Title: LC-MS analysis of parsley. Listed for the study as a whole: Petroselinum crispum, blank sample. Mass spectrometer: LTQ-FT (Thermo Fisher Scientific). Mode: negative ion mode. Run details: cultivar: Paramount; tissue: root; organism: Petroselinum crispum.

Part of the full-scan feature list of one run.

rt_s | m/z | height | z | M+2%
670 | 1022.5855 | 4.3e4 | - | -
670 | 1036.5615 | 4.1e4 | - | -
670 | 1020.5866 | 4.0e4 | - | -
670 | 770.7001 | 3.9e4 | - | -
670 | 280.9080 | 3.5e4 | - | -
670 | 1054.5350 | 3.1e4 | - | -
670 | 668.7658 | 3.0e4 | - | -
670 | 752.7286 | 3.0e4 | - | -
670 | 836.6895 | 2.9e4 | - | -
670 | 602.7773 | 2.9e4 | - | -
670 | 1120.5237 | 2.8e4 | - | -
670 | 920.6517 | 2.7e4 | - | -
670 | 1104.5493 | 2.7e4 | - | -
670 | 1122.5202 | 2.4e4 | - | -
670 | 348.8958 | 2.3e4 | - | -
670 | 636.7233 | 2.3e4 | - | -
670 | 888.6066 | 2.2e4 | - | -
670 | 804.6458 | 2.2e4 | - | -
670 | 884.7060 | 2.2e4 | - | -
670 | 886.7059 | 2.2e4 | - | -
670 | 1106.5453 | 2.1e4 | - | -
670 | 800.7453 | 2.0e4 | - | -
670 | 450.8292 | 2.0e4 | - | -
670 | 518.8171 | 2.0e4 | - | -
670 | 872.6326 | 1.9e4 | - | -
670 | 1108.9163 | 1.9e4 | - | -
670 | 838.6866 | 1.7e4 | - | -
673 | 432.8573 | 4.8e4 | - | -
673 | 298.8800 | 3.6e4 | - | -
673 | 448.2628 | 1.7e4 | - | -
673 | 264.9344 | 1.5e4 | - | -
675 | 212.9209 | 5.1e4 | - | -
675 | 668.7242 | 3.9e4 | - | -
675 | 614.1431 | 3.7e4 | - | -
675 | 1028.5464 | 3.4e4 | - | -
675 | 652.7503 | 3.1e4 | - | -
675 | 1343.9059 | 3.0e4 | - | -
675 | 876.6010 | 2.9e4 | - | -
675 | 841.1351 | 2.8e4 | - | -
675 | 942.5918 | 2.4e4 | - | -
